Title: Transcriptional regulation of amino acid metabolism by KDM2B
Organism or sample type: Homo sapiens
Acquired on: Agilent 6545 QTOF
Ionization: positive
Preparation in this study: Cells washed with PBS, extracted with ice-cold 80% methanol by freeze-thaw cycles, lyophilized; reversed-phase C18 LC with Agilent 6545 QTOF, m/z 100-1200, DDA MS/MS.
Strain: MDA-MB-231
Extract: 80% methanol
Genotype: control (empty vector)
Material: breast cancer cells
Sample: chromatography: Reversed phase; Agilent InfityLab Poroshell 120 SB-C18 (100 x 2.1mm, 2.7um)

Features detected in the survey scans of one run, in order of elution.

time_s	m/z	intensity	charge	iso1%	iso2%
74	459.0346	6.3e5	-	-	-
74	400.0497	5.4e5	-	-	-
74	442.9692	5.1e5	-	-	-
74	557.0129	4.7e5	-	-	-
74	252.1073	4.7e5	-	-	-
74	649.8762	4.0e5	-	-	-
74	578.9948	4.0e5	-	-	-
74	97.0287	3.9e5	-	-	-
74	176.1026	3.8e5	-	-	-
74	458.8598	3.4e5	-	-	-
74	378.0683	3.4e5	-	-	-
74	316.1101	3.2e5	-	-	-
74	543.9490	3.0e5	-	-	-
74	565.9308	2.9e5	-	-	-
74	514.0280	2.8e5	-	-	-
74	693.8381	2.4e5	-	-	-
74	764.8977	2.1e5	-	-	-
74	631.8394	2.0e5	-	-	-
74	492.0449	1.9e5	-	-	-
74	399.0136	1.8e5	-	-	-
75	278.8797	1.4e6	-	-	-
75	360.8826	1.2e6	-	-	-
75	112.9998	1.1e6	-	-	-
75	529.9175	1.1e6	-	-	-
75	551.8988	1.1e6	-	-	-
75	331.1106	9.9e5	-	-	-
75	85.0288	9.5e5	-	-	-
75	305.9739	9.0e5	-	-	-
75	338.9015	8.9e5	-	-	-
75	507.9370	7.8e5	-	-	-
75	480.8422	7.3e5	-	-	-
75	502.8242	7.0e5	-	-	-
75	144.1016	6.0e5	-	-	-
75	208.9813	5.9e5	-	-	-
75	420.9875	5.7e5	-	-	-
75	398.8382	5.5e5	-	-	-
75	166.0527	5.2e5	-	-	-
75	186.9995	5.2e5	-	-	-
75	671.8576	5.1e5	-	-	-
75	447.9146	4.8e5	-	-	-
75	301.0282	4.7e5	-	-	-
75	485.9545	4.5e5	-	-	-
75	423.9900	4.0e5	-	-	-
75	271.0529	3.9e5	-	-	-
75	268.0185	3.7e5	-	-	-
75	600.8002	3.5e5	-	-	-
75	627.8936	3.5e5	-	-	-
75	103.0391	3.3e5	-	-	-
75	706.0652	3.2e5	-	-	-
75	622.7833	3.1e5	-	-	-
75	728.0453	3.1e5	-	-	-
75	567.8733	3.1e5	-	-	-
75	191.1455	2.9e5	-	-	-
75	605.9128	2.9e5	-	-	-
75	295.1129	2.8e5	-	-	-
75	498.0271	2.6e5	-	-	-
75	500.9280	2.5e5	-	-	-
75	720.9330	2.3e5	-	-	-
75	615.0065	2.0e5	-	-	-
75	520.0091	2.0e5	-	-	-
75	470.0637	1.9e5	-	-	-
75	339.3356	1.8e5	-	-	-
75	518.7974	1.8e5	-	-	-
75	540.9460	1.8e5	-	-	-
75	560.7817	1.8e5	-	-	-
75	331.3019	1.8e5	-	-	-
76	282.1177	1.2e6	-	-	-
76	136.0478	1.1e6	-	-	-
76	395.4052	8.2e5	-	-	-
76	452.0534	4.8e5	-	-	-
76	181.0326	4.1e5	-	-	-
76	489.1138	2.1e5	-	-	-
76	168.0322	2.0e5	-	-	-
76	157.1220	2.0e5	-	-	-
76	245.1350	1.3e6	-	-	-
76	229.1290	9.0e5	-	-	-
76	173.1643	8.1e5	-	-	-
76	474.0352	2.2e5	-	-	-
76	111.0440	1.8e5	-	-	-
77	235.0918	7.8e5	-	-	-
77	315.1419	6.8e5	-	-	-
77	192.9866	6.5e5	-	-	-
77	404.0249	6.2e5	-	-	-
77	257.0735	4.3e5	-	-	-
77	389.1790	3.7e5	-	-	-
77	285.0686	3.7e5	-	-	-
77	172.1519	2.7e5	-	-	-
77	869.9856	2.3e5	-	-	-
77	214.8356	1.8e5	-	-	-
77	392.7524	1.8e5	-	-	-
77	355.9876	1.7e5	-	-	-
78	115.0367	1.4e6	-	-	-
78	205.0811	9.1e5	-	-	-
78	426.0067	7.9e5	-	-	-
78	354.0767	6.9e5	-	-	-
78	793.9938	6.0e5	1	22	-
78	227.0632	4.8e5	-	-	-
78	365.1048	4.4e5	-	-	-
78	292.1014	4.2e5	-	-	-
78	167.0311	3.0e5	-	-	-
78	262.1026	1.9e5	-	-	-
78	196.8645	8.8e5	-	-	-
78	772.0110	8.2e5	1	25	-
78	212.9527	4.5e5	-	-	-
78	362.9840	3.5e5	-	-	-
78	315.9688	3.0e5	-	-	-
78	98.0602	2.6e5	-	-	-
78	173.0417	2.6e5	-	-	-
78	302.0375	2.1e5	-	-	-
78	1054.3399	2.0e5	-	-	-
78	377.9693	1.8e5	-	-	-
78	913.9489	1.8e5	-	-	-
79	426.9909	9.1e5	1	11	-
79	448.9725	7.5e5	-	-	-
79	337.1595	6.2e5	-	-	-
79	222.0967	5.1e5	-	-	-
79	277.0885	4.3e5	-	-	-
79	447.9887	4.1e5	-	-	-
79	589.0437	4.0e5	-	-	-
79	750.0273	3.6e5	-	-	-
79	611.0250	3.3e5	-	-	-
79	244.8958	3.3e5	-	-	-
79	196.0728	3.1e5	-	-	-
79	654.0551	2.9e5	-	-	-
79	253.9687	2.7e5	-	-	-
79	193.1307	2.7e5	-	-	-
79	217.9928	2.3e5	-	-	-
79	384.9663	2.1e5	-	-	-
79	851.9490	2.0e5	-	-	-
80	223.0116	7.1e5	-	-	-
80	228.0213	3.3e5	-	-	-
80	260.0526	2.9e5	-	-	-
80	113.0598	2.2e5	-	-	-
80	266.8485	1.9e5	-	-	-
80	280.9700	1.9e5	-	-	-
80	742.0201	1.9e5	-	-	-
80	216.9223	1.0e6	-	-	-
80	209.0585	8.4e5	-	-	-
80	731.9913	6.0e5	-	-	-
80	668.0253	4.1e5	-	-	-
80	119.0186	4.0e5	-	-	-
80	427.0944	3.2e5	-	-	-
80	690.0059	2.7e5	-	-	-
80	186.0761	2.6e5	-	-	-
80	214.9687	2.6e5	-	-	-
81	204.0862	1.5e6	-	-	-
81	158.9635	9.4e5	-	-	-
81	150.1122	6.4e5	-	-	-
81	226.9505	5.7e5	-	-	-
81	187.1257	4.3e5	-	-	-
81	232.0244	4.0e5	-	-	-
81	663.0424	3.8e5	-	-	-
81	470.9543	3.4e5	-	-	-
81	218.9191	3.3e5	-	-	-
81	241.0790	3.2e5	-	-	-
81	641.0601	3.2e5	-	-	-
81	178.0706	2.8e5	-	-	-
81	646.0423	2.3e5	-	-	-
81	733.9882	2.0e5	-	-	-
81	299.1162	1.9e5	-	-	-
81	349.0668	1.8e5	-	-	-
81	348.0826	1.8e5	-	-	-
81	633.0071	1.7e5	-	-	-
82	330.1384	1.2e6	-	-	-
82	625.1150	7.9e5	1	17	-
82	406.1313	7.6e5	-	-	-
82	351.0676	3.5e5	-	-	-
82	671.9236	3.4e5	-	-	-
82	242.0627	3.3e5	-	-	-
82	527.1567	1.8e5	-	-	-
82	232.8959	1.8e5	-	-	-
82	573.9471	1.3e6	-	-	-
82	246.0896	4.8e5	-	-	-
82	189.0726	3.9e5	-	-	-
82	649.9414	3.9e5	-	-	-
82	568.1842	3.4e5	-	-	-
82	343.1060	2.8e5	-	-	-
82	561.9209	2.3e5	-	-	-
82	730.2367	1.8e5	-	-	-
82	384.1491	1.8e5	-	-	-
83	263.0868	9.4e5	-	-	-
83	154.0972	6.5e5	-	-	-
83	255.0969	4.8e5	-	-	-
83	254.6068	4.3e5	-	-	-
83	591.9597	3.8e5	-	-	-
83	190.1181	3.7e5	-	-	-
83	368.0222	2.9e5	-	-	-
83	545.9587	2.1e5	-	-	-
84	238.0370	1.1e6	-	-	-
84	231.0972	9.8e5	-	-	-
84	899.0275	9.7e5	1	23	-
84	582.0590	9.4e5	-	-	-
84	935.0297	7.5e5	1	26	-
84	381.1494	7.4e5	-	-	-
84	547.9940	7.1e5	-	-	-
84	210.0426	7.1e5	-	-	-
84	957.0142	6.7e5	-	-	-
84	344.0662	6.6e5	-	-	-
84	569.9772	6.4e5	-	-	-
84	244.1287	6.3e5	-	-	-
